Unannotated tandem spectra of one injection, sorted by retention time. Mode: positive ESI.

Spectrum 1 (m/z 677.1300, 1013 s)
(184.1291,216),
(515.3025,999),
(592.1849,194),
(616.5325,112),
(617.2347,137),
(621.3892,287),
(632.9835,174),
(641.2912,174),
(658.4014,424),
(659.3738,628)

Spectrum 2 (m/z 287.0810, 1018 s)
(176.9960,999),
(205.1770,100),
(227.1016,54),
(243.0463,51),
(245.0942,53),
(269.2983,281),
(270.2169,74)

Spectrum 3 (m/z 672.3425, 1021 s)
(473.3642,64),
(577.1893,63),
(583.6296,41),
(587.1519,101),
(612.0665,77),
(627.4850,47),
(654.2421,100),
(655.3896,999),
(663.4307,42)

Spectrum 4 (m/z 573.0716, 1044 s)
(183.9804,999),
(185.1023,90),
(512.2236,67),
(513.1265,120),
(516.9927,172),
(554.3908,668),
(555.4374,716),
(556.5274,107),
(563.8937,129),
(564.7109,122)

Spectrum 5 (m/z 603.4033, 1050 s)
(265.2390,105),
(505.3317,72),
(518.3047,999),
(543.0783,74),
(545.4632,182),
(559.1209,90),
(575.2260,73),
(582.2610,81),
(585.2806,320),
(586.1963,88)

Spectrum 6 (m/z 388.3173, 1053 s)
(237.1317,58),
(269.1999,999),
(328.2548,82),
(332.2567,105),
(344.1422,95),
(346.3442,71),
(356.2339,59),
(370.3803,140),
(371.2999,562),
(379.4128,56)

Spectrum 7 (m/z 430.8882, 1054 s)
(208.8705,95),
(210.8489,51),
(311.3247,81),
(318.8940,532),
(320.8791,999),
(413.3496,42)

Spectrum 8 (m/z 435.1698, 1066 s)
(98.9841,999),
(183.0413,122),
(208.9526,102),
(210.9495,309),
(212.9464,104),
(229.0019,199),
(322.9163,54)

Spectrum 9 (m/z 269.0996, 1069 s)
(123.1180,47),
(127.0827,48),
(155.0955,64),
(209.1529,111),
(223.2100,82),
(233.1461,334),
(237.1279,79),
(241.1812,49),
(251.1702,999),
(252.1113,85)

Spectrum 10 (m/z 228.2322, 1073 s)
(97.1331,279),
(109.1088,166),
(128.1632,999),
(171.1920,201),
(182.0744,256),
(186.1595,383),
(192.1161,203),
(193.1809,269),
(210.1328,533),
(211.1228,268)

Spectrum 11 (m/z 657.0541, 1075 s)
(117.0928,60),
(174.8091,55),
(184.0731,124),
(199.1337,119),
(212.0431,58),
(276.8849,58),
(431.3935,65),
(556.4087,62),
(576.4620,56),
(657.0522,999)

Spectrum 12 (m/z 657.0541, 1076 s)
(463.3225,167),
(487.7059,145),
(596.3044,181),
(597.2115,210),
(600.3063,238),
(605.4134,190),
(621.0493,137),
(638.5317,230),
(639.4163,999),
(640.3752,244)

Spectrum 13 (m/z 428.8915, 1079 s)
(208.9285,100),
(318.8805,999),
(341.0890,85),
(411.3003,43)

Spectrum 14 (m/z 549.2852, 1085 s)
(435.1095,345),
(443.1771,222),
(444.3212,320),
(461.4158,240),
(462.3122,292),
(489.3425,393),
(491.3192,337),
(493.2482,468),
(531.4139,999),
(532.4629,427)

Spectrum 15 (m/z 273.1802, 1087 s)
(145.1680,251),
(149.0951,210),
(161.1518,129),
(199.1064,275),
(212.1397,148),
(213.2133,142),
(214.9507,239),
(243.2152,249),
(246.1977,142),
(255.1061,999)

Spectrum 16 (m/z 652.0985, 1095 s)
(115.0754,451),
(143.0702,999),
(163.1115,185),
(164.1138,118),
(171.0645,173),
(184.0729,912),
(219.1739,852),
(220.1770,424),
(452.5403,60),
(596.2615,277)

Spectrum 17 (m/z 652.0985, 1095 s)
(171.0560,98),
(219.1606,196),
(517.4400,42),
(591.3500,41),
(595.2847,333),
(596.2947,214),
(633.4523,122),
(635.0042,999)

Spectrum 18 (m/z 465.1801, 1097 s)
(259.0140,50),
(331.0869,56),
(377.1656,49),
(387.1970,724),
(409.1093,576),
(433.1785,999),
(446.3285,40),
(447.3904,65)

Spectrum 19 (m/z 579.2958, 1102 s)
(409.1772,63),
(441.3771,151),
(465.1597,999),
(465.7603,69),
(519.3859,114),
(521.3297,125),
(523.2091,160),
(549.2094,131),
(561.4631,161),
(562.1716,89)

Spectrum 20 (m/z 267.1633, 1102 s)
(98.9844,19),
(179.0351,17),
(224.9785,295),
(227.9251,186),
(237.9207,43),
(267.1627,999)

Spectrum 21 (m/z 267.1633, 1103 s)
(151.1396,117),
(155.0776,106),
(169.1215,270),
(203.1896,108),
(207.0583,107),
(211.0963,315),
(221.2323,311),
(231.2823,218),
(239.1438,105),
(249.2212,999)

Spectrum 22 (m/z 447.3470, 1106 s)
(141.0770,172),
(231.0294,296),
(253.1343,66),
(289.1283,322),
(307.2265,104),
(335.2654,84),
(387.1609,61),
(388.8634,58),
(391.1276,999),
(429.3740,298)

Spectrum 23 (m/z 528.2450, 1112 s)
(195.1566,450),
(269.1687,90),
(283.1957,176),
(297.1222,120),
(353.2052,999),
(510.5547,383),
(511.2816,654)

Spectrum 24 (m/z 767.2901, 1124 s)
(273.1797,223),
(399.0772,511),
(415.1084,225),
(417.0881,67),
(433.1192,999),
(767.2886,772)

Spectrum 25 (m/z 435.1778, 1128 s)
(98.9842,324),
(210.9498,109),
(223.9779,63),
(224.9786,999),
(431.1460,46),
(433.1612,220),
(435.1771,660)

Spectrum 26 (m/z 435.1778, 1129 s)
(210.9063,98),
(229.0125,76),
(320.9130,302),
(322.8600,999),
(324.8830,345),
(379.0610,105),
(414.9626,49),
(417.3420,141),
(433.1211,409)

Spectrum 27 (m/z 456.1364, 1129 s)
(214.9524,40),
(359.0465,42),
(399.0775,999),
(417.0882,135),
(433.1194,380)

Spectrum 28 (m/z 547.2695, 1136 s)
(319.2656,192),
(487.2307,294),
(488.3403,86),
(490.3492,101),
(491.2283,507),
(503.4249,110),
(505.2487,101),
(528.8198,156),
(529.4638,999),
(530.4454,766)

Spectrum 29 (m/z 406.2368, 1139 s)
(114.0291,66),
(200.9672,91),
(303.1734,90),
(326.2776,83),
(362.1643,182),
(365.1730,303),
(387.7713,577),
(388.3877,999),
(389.0540,478),
(391.2827,141)

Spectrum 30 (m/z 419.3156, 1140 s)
(127.1702,445),
(149.0372,89),
(275.1943,999),
(293.1491,445),
(359.2169,146),
(363.1880,107),
(387.2815,107),
(401.2831,476),
(402.2516,113),
(410.8798,113)

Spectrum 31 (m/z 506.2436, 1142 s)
(250.2391,88),
(365.3262,143),
(433.1703,42),
(488.3676,103),
(489.2486,999)

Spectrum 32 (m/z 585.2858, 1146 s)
(499.5832,149),
(503.6537,138),
(525.4858,183),
(527.2327,257),
(550.3151,116),
(556.2368,165),
(566.7103,236),
(567.5261,999),
(568.4835,675),
(576.7578,143)

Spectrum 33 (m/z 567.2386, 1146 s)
(184.0729,999),
(185.0773,136),
(277.1850,53),
(285.1716,65),
(348.1900,42),
(422.1492,43),
(429.3192,65),
(509.2721,43)

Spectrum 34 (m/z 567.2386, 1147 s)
(184.0402,836),
(429.3867,129),
(481.8658,128),
(507.1453,391),
(509.3980,795),
(531.4064,156),
(537.4232,131),
(548.6675,291),
(549.3666,999),
(550.3267,469)

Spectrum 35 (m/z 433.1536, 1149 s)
(215.1436,44),
(222.9952,41),
(245.0381,44),
(271.1748,54),
(279.1116,171),
(320.9164,319),
(322.9200,123),
(335.1209,523),
(377.0645,999)

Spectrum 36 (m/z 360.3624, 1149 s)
(119.0562,359),
(240.2461,999)

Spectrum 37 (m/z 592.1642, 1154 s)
(495.0500,115),
(536.0752,410),
(551.1325,999),
(573.5807,41),
(574.4155,159),
(575.3369,83),
(583.4689,44)

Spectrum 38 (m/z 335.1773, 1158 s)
(195.0211,64),
(205.0645,56),
(213.1465,111),
(215.1348,108),
(223.1005,256),
(243.2011,583),
(271.2705,462),
(277.1180,171),
(279.1244,999),
(317.3245,136)

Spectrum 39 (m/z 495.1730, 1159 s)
(142.9925,268),
(147.0204,388),
(165.0310,123),
(195.0236,999),
(209.0392,219),
(211.0186,152),
(267.0006,137),
(289.0056,843),
(479.0435,164),
(495.1724,318)

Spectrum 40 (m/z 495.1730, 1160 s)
(147.0031,62),
(194.9369,150),
(209.0248,56),
(211.0517,47),
(288.9536,999),
(435.1570,117),
(439.2686,101),
(465.2142,88),
(477.3512,102)

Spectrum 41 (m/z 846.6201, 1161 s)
(564.3904,74),
(567.0391,57),
(661.6459,999),
(679.7644,67),
(759.5688,70),
(786.3993,58),
(787.5741,198),
(810.4666,70),
(828.5769,379),
(846.6143,622)

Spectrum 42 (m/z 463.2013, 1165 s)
(281.1609,53),
(311.1531,107),
(337.2521,72),
(353.2522,76),
(367.1531,294),
(375.1048,350),
(385.2672,67),
(407.1394,70),
(431.1684,999),
(432.1954,46)

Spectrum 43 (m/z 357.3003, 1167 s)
(115.0989,321),
(133.0186,209),
(227.1659,178),
(245.2160,999),
(283.1586,111),
(296.3398,342),
(297.1416,90),
(339.2956,782),
(340.2180,98),
(357.3043,746)

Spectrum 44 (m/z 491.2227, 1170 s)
(371.2080,142),
(378.1105,165),
(379.1637,297),
(431.1335,220),
(433.4062,162),
(434.2217,182),
(435.2517,999),
(473.3066,493),
(474.3013,206),
(475.1322,188)

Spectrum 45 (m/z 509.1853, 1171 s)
(184.0796,226),
(336.1954,63),
(369.3229,132),
(450.2266,56),
(452.0593,282),
(453.1866,118),
(454.2242,595),
(492.3855,999),
(493.3488,250),
(501.9948,141)

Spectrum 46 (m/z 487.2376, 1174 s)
(217.0291,43),
(235.0450,559),
(281.0215,999),
(431.1442,144)

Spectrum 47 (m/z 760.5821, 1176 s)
(184.0271,350),
(281.1316,58),
(503.2677,49),
(505.1114,68),
(547.3087,521),
(575.5200,52),
(606.6981,71),
(742.6317,89),
(743.5563,999)

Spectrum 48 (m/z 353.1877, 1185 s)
(83.0999,143),
(159.0981,234),
(185.2100,181),
(215.0992,999),
(222.9955,120),
(279.1912,134),
(293.2153,53),
(297.0836,738),
(335.2621,598),
(336.3431,410)

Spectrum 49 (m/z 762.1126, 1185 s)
(170.1174,366),
(184.0730,313),
(185.0767,40),
(198.1121,999),
(647.0489,98)

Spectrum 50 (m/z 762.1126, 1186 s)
(170.0378,140),
(183.9393,254),
(184.9410,54),
(198.0129,999),
(548.3746,83),
(577.5443,230),
(675.0732,63),
(743.6771,58),
(744.5575,618),
(745.5769,175)

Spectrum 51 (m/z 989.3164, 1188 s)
(525.1693,314),
(526.1438,359),
(527.1184,999)

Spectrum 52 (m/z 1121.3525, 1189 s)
(659.1567,999),
(1089.3645,233)

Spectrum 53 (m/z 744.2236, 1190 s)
(183.9967,73),
(603.1761,76),
(641.1918,136),
(659.2278,277),
(684.4154,63),
(685.4182,63),
(686.1852,96),
(717.1855,999),
(725.4558,69),
(726.4135,97)

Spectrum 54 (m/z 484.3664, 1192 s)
(104.1071,999),
(105.1103,318),
(124.9998,45),
(184.0730,209),
(185.0769,72),
(484.3671,196)

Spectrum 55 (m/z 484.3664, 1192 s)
(104.0933,999),
(105.0846,361),
(106.1196,75),
(279.0778,41),
(424.3197,58),
(453.2399,89),
(466.4438,217),
(467.3725,380)

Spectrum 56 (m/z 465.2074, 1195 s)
(163.0515,215),
(177.0672,109),
(179.0466,125),
(193.0620,421),
(194.0654,285),
(195.0667,196),
(257.0334,758),
(258.0368,661),
(259.0381,685),
(465.2024,999)

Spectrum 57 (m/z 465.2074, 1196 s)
(179.0528,49),
(243.0186,66),
(256.9888,999),
(257.9739,879),
(258.9744,795),
(355.2434,82),
(405.2205,47),
(409.1665,114),
(433.2195,91),
(447.4081,140)

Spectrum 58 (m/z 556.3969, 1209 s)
(371.2797,268),
(415.3550,477),
(469.3413,133),
(496.1011,155),
(497.2534,136),
(498.5037,143),
(513.3411,144),
(538.3602,395),
(539.4094,999),
(547.7189,162)

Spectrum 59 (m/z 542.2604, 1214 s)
(209.1904,555),
(215.0855,51),
(269.1760,67),
(283.1735,237),
(297.1195,119),
(311.1878,120),
(367.2478,999),
(524.5684,167),
(525.2698,718),
(533.7930,49)

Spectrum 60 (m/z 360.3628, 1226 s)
(119.0612,118),
(240.2498,219),
(242.2857,51),
(360.3581,999)

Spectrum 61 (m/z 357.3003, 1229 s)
(245.2124,90),
(267.0671,58),
(268.0063,92),
(269.0159,318),
(296.2661,999),
(339.0843,88),
(341.0895,40)

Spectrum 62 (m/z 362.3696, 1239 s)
(119.0856,236),
(120.0889,273),
(121.0922,66),
(240.2683,21),
(241.2719,78),
(242.2748,60),
(243.2873,11),
(362.3692,999)

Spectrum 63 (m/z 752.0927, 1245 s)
(113.0595,69),
(115.0754,499),
(125.0590,53),
(143.0702,999),
(171.0652,184),
(184.0729,261),
(327.1732,63),
(647.0488,85),
(653.4921,362),
(654.4977,182)

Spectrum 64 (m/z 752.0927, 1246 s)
(170.9912,107),
(653.6195,186),
(733.4077,74),
(734.9906,999)

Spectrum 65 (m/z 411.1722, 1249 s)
(217.0312,96),
(299.2799,161),
(323.2574,53),
(337.1055,53),
(348.2682,47),
(351.1194,173),
(369.0825,999),
(375.2956,105),
(392.3845,195),
(393.3133,477)

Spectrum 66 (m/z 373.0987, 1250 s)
(187.0963,92),
(246.9602,57),
(283.2628,856),
(284.2663,999),
(357.0649,63)

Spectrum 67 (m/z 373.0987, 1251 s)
(187.0926,47),
(283.2212,999),
(284.2664,475),
(355.3298,67),
(357.1019,231)

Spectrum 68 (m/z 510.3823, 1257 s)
(104.1070,999),
(105.1103,326),
(106.1106,43),
(124.9998,50),
(184.0728,299),
(185.0764,73),
(186.0773,50),
(311.2939,91),
(510.3835,256)

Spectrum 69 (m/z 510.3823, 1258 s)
(311.2028,450),
(323.1786,162),
(338.3334,175),
(430.2632,345),
(449.1751,192),
(452.1129,351),
(465.3854,145),
(492.4074,999),
(493.5002,258),
(504.4548,206)

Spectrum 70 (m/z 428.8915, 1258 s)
(98.9842,999),
(208.9527,645),
(309.2784,434),
(310.2824,67),
(317.1027,40),
(318.9213,130),
(341.0172,57),
(359.0282,90),
(370.9630,67),
(371.9577,42)

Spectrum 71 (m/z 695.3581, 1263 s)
(347.2933,54),
(490.4998,80),
(522.6090,60),
(578.2626,57),
(579.2070,56),
(610.3563,999),
(636.8480,123),
(663.6226,127),
(668.2582,79),
(677.1051,344)

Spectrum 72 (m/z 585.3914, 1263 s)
(133.0860,52),
(219.1740,880),
(220.1774,999),
(221.1802,400)

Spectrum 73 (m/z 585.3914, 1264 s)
(219.1485,425),
(220.1721,618),
(221.1413,472),
(441.4598,93),
(528.1985,518),
(529.1984,999),
(543.4486,83),
(566.3378,140),
(567.4751,782),
(568.5516,454)

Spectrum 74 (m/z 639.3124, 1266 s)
(337.0235,54),
(338.0266,61),
(393.0858,65),
(394.0894,120),
(395.0913,107),
(526.1832,189),
(527.1860,420),
(582.2461,210),
(583.2485,999),
(639.3110,102)

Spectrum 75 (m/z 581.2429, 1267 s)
(147.1171,30),
(239.0470,36),
(337.0242,169),
(393.0868,296),
(394.0904,35),
(469.1186,131),
(525.1806,707),
(526.1842,149),
(581.2435,999)

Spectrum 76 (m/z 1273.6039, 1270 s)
(525.1874,100),
(581.2245,331),
(637.3319,999)

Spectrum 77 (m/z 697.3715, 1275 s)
(470.0994,44),
(525.1805,68),
(526.1656,46),
(581.2419,999),
(637.3033,874),
(659.2853,194),
(660.2795,45)

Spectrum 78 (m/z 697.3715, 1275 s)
(599.6436,62),
(637.4182,999),
(638.4108,95),
(641.2069,55),
(653.5680,56),
(659.4445,153),
(660.4745,80)

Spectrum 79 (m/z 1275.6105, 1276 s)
(525.1853,148),
(526.2365,123),
(581.3394,397),
(582.2432,241),
(583.2830,228),
(637.3092,737),
(638.3119,999),
(639.3435,475),
(1218.6782,50)

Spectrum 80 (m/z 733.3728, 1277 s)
(133.0854,42),
(184.0728,999),
(185.0766,118),
(525.1587,80),
(581.2253,86)

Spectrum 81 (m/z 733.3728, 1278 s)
(184.0286,500),
(386.1661,340),
(498.9884,349),
(539.3496,448),
(553.5195,255),
(635.5970,342),
(656.3330,999),
(675.2184,291),
(693.8353,394),
(716.7695,810)

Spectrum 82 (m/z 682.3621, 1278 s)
(637.4165,999)

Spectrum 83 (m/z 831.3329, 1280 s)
(106.8935,48),
(168.8214,60),
(184.0728,999),
(185.0776,117),
(246.9037,47),
(255.0476,53),
(469.0924,118),
(525.1583,124),
(543.4706,52),
(561.9313,48)

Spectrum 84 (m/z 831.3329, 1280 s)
(546.6050,237),
(571.7657,218),
(625.4444,326),
(641.6461,367),
(645.0645,274),
(648.5671,381),
(659.6638,737),
(757.4048,413),
(812.6538,236),
(814.0588,999)

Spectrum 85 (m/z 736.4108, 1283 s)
(602.1193,108),
(612.3090,170),
(646.2982,167),
(647.6566,192),
(658.0997,233),
(675.3270,108),
(681.2209,152),
(683.2556,115),
(719.3386,999),
(720.1879,212)

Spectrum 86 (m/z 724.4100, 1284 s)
(346.3060,518),
(459.1035,548),
(537.3774,319),
(620.2053,303),
(637.5486,730),
(639.3319,318),
(662.5234,262),
(679.6614,291),
(691.9219,307),
(706.3695,999)

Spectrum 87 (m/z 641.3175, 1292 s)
(395.0910,60),
(396.0943,75),
(397.0959,45),
(527.1847,48),
(528.1886,219),
(529.1903,278),
(584.2508,326),
(585.2533,999),
(641.3151,147)

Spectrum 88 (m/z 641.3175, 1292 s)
(544.3054,50),
(584.3502,722),
(585.2929,999),
(587.2029,46),
(617.3085,44)

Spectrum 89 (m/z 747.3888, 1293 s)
(184.0759,804),
(415.3206,420),
(463.4271,769),
(659.4991,785),
(662.4701,850),
(689.7662,569),
(702.4801,786),
(707.6353,738),
(717.9984,524),
(729.8838,999)

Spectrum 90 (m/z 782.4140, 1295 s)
(133.0844,66),
(146.9821,303),
(184.0729,999),
(256.3085,78),
(525.1618,195),
(581.2277,194),
(599.5027,285),
(699.2219,95),
(700.2173,145),
(701.2195,99)

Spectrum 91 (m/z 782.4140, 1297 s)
(443.3035,66),
(519.0698,78),
(660.4808,104),
(700.3049,95),
(719.4515,139),
(722.3295,168),
(723.5643,472),
(738.3627,146),
(764.4907,94),
(782.4154,999)

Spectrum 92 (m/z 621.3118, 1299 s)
(353.1804,628),
(509.1790,59),
(565.2756,999)

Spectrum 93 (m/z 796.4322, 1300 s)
(184.0414,386),
(656.3811,327),
(659.3727,231),
(698.5586,306),
(736.6227,840),
(737.6088,999),
(769.1128,279),
(774.8485,227),
(778.5941,858),
(779.6809,303)

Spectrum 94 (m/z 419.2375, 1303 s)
(116.9934,219),
(193.0208,134),
(219.0692,58),
(221.0401,419),
(297.0861,999),
(401.2821,70)

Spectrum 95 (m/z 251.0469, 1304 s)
(117.1204,153),
(123.0924,113),
(137.1311,81),
(175.0534,670),
(191.0677,118),
(195.1694,79),
(205.1931,108),
(215.2155,142),
(223.0409,86),
(233.2496,999)

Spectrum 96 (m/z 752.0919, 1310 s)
(115.0753,527),
(143.0701,999),
(171.0648,261),
(647.0492,78)

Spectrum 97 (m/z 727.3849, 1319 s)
(667.5237,47),
(669.3423,999),
(709.3987,52)

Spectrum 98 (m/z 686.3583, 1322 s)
(340.9748,147),
(343.1035,133),
(356.1576,128),
(429.1550,376),
(430.0485,431),
(431.1629,828),
(601.2216,282),
(642.0740,114),
(668.4053,265),
(669.5286,999)

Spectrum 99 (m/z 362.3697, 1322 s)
(91.0543,70),
(92.0577,38),
(268.2995,35),
(269.3031,125),
(270.3065,66),
(362.3689,999)

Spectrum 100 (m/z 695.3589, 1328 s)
(597.5854,192),
(610.2722,332),
(622.1482,196),
(635.3986,999),
(639.2189,588),
(651.2973,220),
(677.2162,461),
(677.8425,163),
(678.4494,304),
(686.4006,400)

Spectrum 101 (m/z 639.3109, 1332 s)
(393.0859,54),
(394.0890,93),
(395.0912,82),
(526.1832,160),
(527.1855,336),
(582.2448,199),
(583.2479,999),
(639.3115,144)

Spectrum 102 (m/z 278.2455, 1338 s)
(154.1755,276),
(169.2167,472),
(216.2599,408),
(220.2677,283),
(222.1744,475),
(234.1384,437),
(237.1129,641),
(246.1156,432),
(260.3286,999),
(261.2245,902)

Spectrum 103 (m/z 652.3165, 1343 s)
(171.0744,161),
(184.1646,277),
(464.4136,177),
(567.1638,397),
(579.2075,260),
(589.1481,165),
(595.3056,187),
(596.4238,414),
(634.4741,447),
(635.2530,999)

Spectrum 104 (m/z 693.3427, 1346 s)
(183.9972,999),
(353.1869,191),
(608.3635,236),
(619.2419,202),
(637.3846,335),
(648.9160,252),
(657.1845,231),
(674.7850,469),
(675.5679,596),
(676.4339,295)

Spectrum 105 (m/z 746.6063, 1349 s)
(183.9651,999),
(547.4255,167),
(605.5299,59),
(661.2758,67),
(683.3582,54),
(688.5375,85),
(710.4744,71),
(711.4574,45),
(728.3916,153),
(729.5100,231)

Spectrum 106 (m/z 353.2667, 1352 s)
(109.0466,860),
(123.1260,551),
(151.1376,899),
(165.1638,363),
(191.2080,492),
(193.1388,959),
(293.2937,394),
(317.3448,999),
(335.2690,970),
(336.3256,402)

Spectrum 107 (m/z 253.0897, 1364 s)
(137.1566,87),
(168.8302,110),
(177.1128,96),
(193.0281,463),
(195.0124,356),
(196.2235,63),
(197.1025,87),
(211.0563,726),
(217.1121,120),
(235.1357,999)

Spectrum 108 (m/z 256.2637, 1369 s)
(96.1210,10),
(165.0475,14),
(196.2064,42),
(198.1642,13),
(215.0522,24),
(220.2485,22),
(224.2809,10),
(238.1624,230),
(239.1158,119),
(256.2614,999)

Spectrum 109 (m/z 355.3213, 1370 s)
(103.1153,85),
(127.1400,231),
(199.0552,100),
(255.1313,148),
(267.0559,501),
(295.1472,999),
(296.3206,157),
(299.1854,120),
(337.2774,838),
(338.3016,294)

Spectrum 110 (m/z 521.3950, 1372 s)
(327.2248,205),
(459.1348,106),
(460.3358,275),
(461.2247,691),
(462.1355,248),
(463.1991,169),
(465.3459,121),
(478.2906,107),
(503.2760,999),
(504.3520,534)

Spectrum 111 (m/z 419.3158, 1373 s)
(126.9709,566),
(148.9064,123),
(275.0103,999),
(279.0653,177),
(293.1562,406),
(297.1428,109),
(307.1684,183),
(401.3153,406),
(402.2541,124),
(419.3109,520)

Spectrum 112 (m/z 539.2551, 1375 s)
(159.0615,373),
(174.9575,117),
(231.0439,301),
(253.0861,175),
(483.2045,999)

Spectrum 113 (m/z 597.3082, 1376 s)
(285.2076,104),
(443.5217,100),
(458.5577,95),
(499.3783,129),
(509.3244,88),
(512.3001,176),
(536.8730,190),
(561.2460,106),
(567.1489,117),
(579.3509,999)

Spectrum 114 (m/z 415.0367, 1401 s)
(269.2545,100),
(283.3291,95),
(295.3055,132),
(311.2482,159),
(327.0214,862),
(355.2210,358),
(379.4066,112),
(396.3631,194),
(397.3215,999),
(406.4477,108)

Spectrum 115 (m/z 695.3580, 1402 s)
(439.2439,552),
(557.5847,297),
(597.5170,771),
(610.2831,422),
(652.2142,259),
(665.3257,390),
(676.9337,531),
(677.6077,717),
(678.5671,491),
(686.5831,999)

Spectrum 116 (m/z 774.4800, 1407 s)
(183.9693,999),
(465.0817,69),
(591.4816,127),
(716.3827,72),
(728.4668,71),
(742.6008,135),
(746.4142,96),
(756.3943,485),
(757.6239,330),
(765.4988,101)

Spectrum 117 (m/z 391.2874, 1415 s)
(113.1438,208),
(148.9191,743),
(166.9151,198),
(251.0588,164),
(260.2510,54),
(261.1459,259),
(279.0814,999),
(331.0937,52),
(373.2069,220),
(374.1401,47)

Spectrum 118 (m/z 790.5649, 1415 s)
(133.0858,75),
(141.9621,59),
(184.0729,999),
(185.0766,137),
(186.0786,89),
(294.7788,59),
(605.5364,86),
(606.5306,64),
(669.4257,60),
(768.2381,67)

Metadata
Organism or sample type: Homo sapiens
Acquired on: LTQ Orbitrap Velos
Preparation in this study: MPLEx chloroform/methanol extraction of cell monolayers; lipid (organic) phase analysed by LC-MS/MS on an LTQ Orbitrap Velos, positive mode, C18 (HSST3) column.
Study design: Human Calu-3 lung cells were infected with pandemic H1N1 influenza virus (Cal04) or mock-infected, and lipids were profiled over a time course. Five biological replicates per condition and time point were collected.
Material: cultured lung cells, lipid extract
Extract: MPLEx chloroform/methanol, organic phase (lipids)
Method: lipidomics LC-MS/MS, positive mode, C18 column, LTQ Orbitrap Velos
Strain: Calu-3
Time: 7 h
Treatment: mock infection
Data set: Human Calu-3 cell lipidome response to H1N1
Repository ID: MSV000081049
